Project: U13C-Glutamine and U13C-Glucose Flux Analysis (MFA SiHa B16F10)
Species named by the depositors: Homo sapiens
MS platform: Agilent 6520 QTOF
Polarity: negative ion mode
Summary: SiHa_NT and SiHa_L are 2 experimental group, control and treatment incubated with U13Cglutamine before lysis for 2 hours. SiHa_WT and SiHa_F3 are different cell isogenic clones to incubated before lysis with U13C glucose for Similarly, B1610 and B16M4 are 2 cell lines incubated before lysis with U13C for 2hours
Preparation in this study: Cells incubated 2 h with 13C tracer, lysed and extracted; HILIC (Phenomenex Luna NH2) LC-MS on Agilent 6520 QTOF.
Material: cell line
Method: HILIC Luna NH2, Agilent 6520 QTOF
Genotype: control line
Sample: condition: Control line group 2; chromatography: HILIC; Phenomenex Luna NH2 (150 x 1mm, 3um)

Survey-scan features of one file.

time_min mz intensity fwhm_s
10.90 391.289 4.3e3 85
10.97 176.045 6.5e3 80
10.97 146.038 4.0e3 9
11.02 526.983 5.3e3 86
11.04 608.983 4.1e3 79
11.24 388.030 1.4e4 74
11.25 716.037 4.2e3 56
11.27 504.996 9.5e3 96
11.27 306.027 9.5e3 65
11.29 591.016 4.4e3 56
11.30 715.037 1.8e4 59
11.30 792.906 4.4e3 96
11.32 633.035 3.1e4 63
11.32 669.000 4.5e3 82
11.34 305.024 9.4e4 64
11.34 551.032 5.1e4 68
11.34 690.983 4.1e3 69
11.35 656.996 1.4e4 88
11.37 797.032 6.2e3 54
11.37 820.999 5.8e3 66
11.39 469.030 7.1e4 71
11.39 738.999 1.0e4 78
11.39 552.035 9.2e3 64
11.39 291.008 7.0e3 62
11.40 387.027 1.1e5 76
11.40 455.014 9.7e3 65
11.40 537.017 8.1e3 65
11.42 223.020 4.3e4 67
11.44 634.037 6.5e3 60
11.44 422.994 6.3e3 80
11.44 181.010 6.2e3 74
11.44 701.019 4.4e3 58
11.44 874.907 4.3e3 72
11.45 574.994 2.0e4 99
11.45 774.963 4.2e3 84
11.47 470.033 1.1e4 65
11.47 380.106 7.4e3 25
11.49 59.016 7.2e4 85
11.50 127.002 1.6e4 65
11.50 298.102 1.5e4 29
11.50 373.011 1.2e4 70
11.52 135.031 4.5e3 27
11.54 216.099 3.3e4 28
11.55 619.019 6.1e3 62
11.55 586.998 6.1e3 89
11.55 696.985 4.4e3 100
11.57 141.018 3.9e5 69
11.57 462.108 6.1e3 27
11.59 509.021 1.3e4 103
11.59 340.990 6.3e3 73
11.60 427.019 1.8e4 82
11.60 614.985 6.0e3 112
11.62 143.022 4.3e3 78
11.67 345.017 2.7e4 84
11.67 273.127 6.1e3 25
11.69 492.991 1.9e4 82
11.72 956.922 3.8e3 26
11.79 532.984 7.1e3 80
11.80 225.098 3.8e3 18
11.82 285.101 5.6e3 70
11.82 604.951 4.1e3 72
11.87 207.070 1.5e4 68
11.87 154.947 4.4e3 81
11.90 176.984 1.2e4 77
11.90 246.982 9.9e3 72
11.90 193.055 6.8e3 66
11.92 263.013 8.6e3 71
11.94 410.989 2.4e4 83
11.94 358.948 4.7e3 78
11.95 223.026 3.5e4 12
11.95 142.026 1.6e4 12
11.95 306.032 6.7e3 13
11.97 522.952 5.0e3 74
11.99 207.075 1.5e4 13
12.00 175.049 4.1e4 12
12.02 193.061 6.6e3 9
12.04 172.964 1.2e4 11
12.07 450.990 5.4e3 6
12.09 176.051 5.4e3 13
12.09 358.954 5.0e3 11
12.12 246.988 1.1e4 13
12.12 192.075 3.8e3 13
12.14 181.015 5.5e3 11
12.14 368.978 4.5e3 84
12.19 59.015 5.7e4 58
12.19 345.015 2.5e4 55
12.19 492.990 1.7e4 44
12.19 427.018 1.6e4 41
12.19 173.104 1.0e4 63
12.20 141.017 3.0e5 51
12.20 223.020 2.8e4 36
12.20 127.001 1.2e4 46
12.20 263.012 8.8e3 66
12.20 255.107 7.4e3 35
12.20 470.032 4.6e3 19
12.22 271.098 5.9e3 23
12.22 340.990 5.6e3 55
12.22 422.992 5.4e3 36
12.24 193.055 4.9e3 12
12.29 440.943 5.2e3 52
